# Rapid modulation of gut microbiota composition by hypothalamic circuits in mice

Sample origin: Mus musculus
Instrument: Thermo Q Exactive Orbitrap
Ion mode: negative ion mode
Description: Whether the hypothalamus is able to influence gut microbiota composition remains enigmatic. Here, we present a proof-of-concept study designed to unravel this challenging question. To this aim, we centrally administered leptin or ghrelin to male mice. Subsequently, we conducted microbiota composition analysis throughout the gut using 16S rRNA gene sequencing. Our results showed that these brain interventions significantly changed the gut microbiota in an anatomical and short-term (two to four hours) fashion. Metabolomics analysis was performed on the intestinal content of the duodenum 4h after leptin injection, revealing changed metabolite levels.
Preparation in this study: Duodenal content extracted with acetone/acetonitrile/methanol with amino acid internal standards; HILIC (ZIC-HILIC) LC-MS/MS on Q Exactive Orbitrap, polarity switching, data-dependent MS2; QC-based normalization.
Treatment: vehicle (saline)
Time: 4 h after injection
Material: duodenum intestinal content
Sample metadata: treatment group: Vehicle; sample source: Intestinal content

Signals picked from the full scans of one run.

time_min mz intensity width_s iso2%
20.77 90.981 4.0e5 32 -
20.77 661.506 3.9e4 45 -
20.83 132.068 7.8e4 109 -
20.83 114.021 4.5e4 16 -
20.83 301.238 4.3e4 29 -
20.83 173.083 3.5e4 113 -
20.83 127.053 3.2e4 71 -
20.88 317.831 3.5e4 61 -
20.93 119.036 4.7e4 68 -
20.93 156.068 4.3e4 26 -
20.93 354.958 4.1e4 55 -
20.93 139.005 3.3e4 26 -
20.99 122.026 1.5e5 466 -
20.99 187.872 6.9e4 35 -
20.99 162.984 3.7e4 38 -
21.04 91.991 8.3e4 64 -
21.04 229.006 6.8e4 68 -
21.04 96.010 6.7e4 55 -
21.04 219.846 4.9e4 100 -
21.04 184.074 3.5e4 48 -
21.04 226.120 3.4e4 13 -
21.04 243.010 2.9e4 26 -
21.09 90.988 6.3e4 87 -
21.09 135.922 3.6e4 35 -
21.09 142.997 3.5e4 45 -
21.09 209.920 3.1e4 36 -
21.15 84.991 3.6e4 126 -
21.15 239.078 2.8e4 29 -
21.15 163.041 2.7e4 29 -
21.20 90.975 3.5e4 48 -
21.20 189.871 3.2e4 35 -
21.25 91.028 2.8e5 16 -
21.31 174.042 4.7e4 42 -
21.31 265.950 3.9e4 35 -
21.31 179.904 3.5e4 48 -
21.36 311.223 4.1e4 94 -
21.36 187.935 4.1e4 23 -
21.36 271.227 3.9e4 45 -
21.36 187.943 3.5e4 58 -
21.36 197.067 3.2e4 16 -
21.36 222.027 3.0e4 39 -
21.42 94.926 6.3e4 23 -
21.42 221.903 3.0e4 45 -
21.47 91.028 3.6e5 39 -
21.47 84.944 3.9e4 39 -
21.47 160.045 3.1e4 35 -
21.47 221.843 2.8e4 23 -
21.47 134.001 2.5e4 23 -
21.52 238.932 3.3e4 29 -
21.58 114.021 3.2e4 42 -
21.58 217.878 3.2e4 48 -
21.58 248.078 2.7e4 39 -
21.63 187.872 6.9e4 26 -
21.63 216.885 4.1e4 19 -
21.63 297.113 3.6e4 55 -
21.69 126.021 4.5e4 126 -
21.69 188.859 4.2e4 132 -
21.69 450.286 3.6e4 77 -
21.74 228.999 1.7e5 39 -
21.74 148.045 7.4e4 84 -
21.74 214.898 3.6e4 39 -
21.79 248.887 4.2e4 119 -
21.79 210.932 3.5e4 42 -
21.85 90.983 3.0e5 26 -
21.85 88.989 6.5e4 122 -
21.85 82.947 5.5e4 64 -
21.85 173.094 4.1e4 58 -
21.85 162.983 3.7e4 32 -
21.85 140.037 3.6e4 29 -
21.85 329.270 3.4e4 39 -
21.90 212.865 2.8e4 36 -
21.95 98.026 6.0e4 35 -
21.95 107.995 4.8e4 58 -
21.95 184.074 3.4e4 36 -
22.01 346.056 2.9e4 26 -
22.06 90.981 4.0e5 29 -
22.06 162.833 5.5e4 45 -
22.06 207.838 4.6e4 35 -
22.11 182.981 8.6e4 16 -
22.11 248.960 8.2e4 45 -
22.11 173.010 5.0e4 45 -
22.11 91.033 3.6e4 64 -
22.17 190.929 6.4e5 678 -
22.17 90.985 6.4e4 129 -
22.17 140.037 4.2e4 77 -
22.17 142.983 3.9e4 32 -
22.17 119.036 3.8e4 68 -
22.17 116.908 3.8e4 61 -
22.17 222.830 3.1e4 71 -
22.17 154.052 3.0e4 35 -
22.17 154.998 2.6e4 26 -
22.22 129.057 3.5e5 595 -
22.22 146.940 2.6e5 395 -
22.22 187.853 8.9e4 154 -
22.22 326.904 6.9e4 126 -
22.22 125.026 4.8e4 68 -
22.22 187.855 4.4e4 29 -
22.22 118.905 4.1e4 61 -
22.22 256.937 3.6e4 35 -
22.28 91.028 3.6e5 35 -
22.28 188.862 2.8e5 174 -
22.28 144.047 5.4e4 203 -
22.28 131.047 4.3e4 42 -
22.28 155.047 2.5e4 42 -
22.33 192.067 4.4e4 90 -
22.33 181.918 4.2e4 55 -
22.33 136.911 3.9e4 154 -
22.33 177.041 3.9e4 71 -
22.33 199.850 3.7e4 19 -
22.33 328.236 3.5e4 48 -
22.38 170.834 2.1e5 36 -
22.38 258.916 1.2e5 113 -
22.38 91.018 9.7e4 45 -
22.38 160.836 4.9e4 45 -
22.38 189.871 4.9e4 48 -
22.38 178.978 4.5e4 173 -
22.38 172.099 4.5e4 58 -
22.38 216.885 4.4e4 55 -
22.38 185.013 4.1e4 26 -
22.38 286.141 3.8e4 39 -
22.38 173.966 3.5e4 42 -
22.38 125.874 3.2e4 48 -
22.38 135.077 3.2e4 39 -
22.44 180.901 1.3e5 138 -
22.44 168.837 1.2e5 35 -
22.44 172.831 1.1e5 32 -
22.44 195.907 3.8e4 61 -
22.44 185.094 3.7e4 106 -
22.44 174.830 3.1e4 26 -
22.49 68.996 3.6e5 36 -
22.49 197.853 8.4e4 39 -
22.49 195.856 7.1e4 35 -
22.49 401.291 6.1e4 222 -
22.49 182.898 4.9e4 142 -
22.49 214.891 3.6e4 23 -
22.49 226.910 3.1e4 35 -
22.55 229.006 6.7e4 84 -
22.55 160.063 4.2e4 84 -
22.55 142.997 4.0e4 55 -
22.55 145.088 3.6e4 80 -
22.55 134.001 3.2e4 16 -
22.55 451.271 3.2e4 55 -
22.60 145.951 5.6e4 174 -
22.60 302.942 4.2e4 35 -
22.60 144.925 3.7e4 32 -
22.65 435.275 3.5e4 38 -
22.71 187.871 7.9e4 58 -
22.71 91.021 7.0e4 74 -
22.71 248.887 5.4e4 22 -
22.71 221.903 4.1e4 32 -
22.71 139.874 3.1e4 16 -
22.76 91.028 4.1e5 29 -
22.76 213.917 5.6e4 35 -
22.76 141.032 4.4e4 122 -
22.76 206.922 3.9e4 116 -
22.76 238.932 3.8e4 167 -
22.81 188.950 7.7e4 84 -
22.81 467.301 7.5e4 337 -
22.81 173.058 6.4e4 74 -
22.81 447.275 5.8e4 116 -
22.81 82.947 5.5e4 64 -
22.81 219.846 3.4e4 67 -
22.81 130.994 3.1e4 19 -
22.81 153.032 2.7e4 22 -
22.87 246.988 4.7e4 277 -
22.87 343.894 3.3e4 38 -
22.87 436.307 2.7e4 19 -
22.92 265.950 5.9e4 132 -
22.92 214.954 3.3e4 58 -
22.92 216.885 3.3e4 16 -
22.97 228.999 1.7e5 51 -
22.97 225.000 8.1e4 138 -
22.97 241.990 4.1e4 80 -
22.97 159.987 3.4e4 39 -
22.97 138.032 3.1e4 22 -
23.03 91.027 3.6e5 26 -
23.03 177.041 3.7e4 58 -
23.08 157.013 4.0e5 611 -
23.08 174.003 3.7e5 360 -
23.08 201.039 4.3e4 61 -
23.08 224.042 4.0e4 71 -
23.08 262.883 3.3e4 39 -
23.08 258.818 2.9e4 16 -
23.08 253.827 2.8e4 19 -
23.08 139.005 2.7e4 42 -
23.13 90.982 3.6e5 32 -
23.13 255.922 3.1e4 48 -
23.13 172.987 2.7e4 35 -
23.19 173.010 4.4e4 93 -
23.19 254.015 3.7e4 26 -
23.19 169.063 3.7e4 90 -
23.24 92.975 1.5e5 662 -
23.24 107.995 4.6e4 32 -
23.24 127.053 3.5e4 32 -
23.24 129.032 3.5e4 55 -
23.24 155.047 3.3e4 51 -
23.29 182.986 2.5e5 16 -
23.29 182.998 9.9e4 122 -
23.29 91.023 7.8e4 35 -
23.29 228.065 4.8e4 29 -
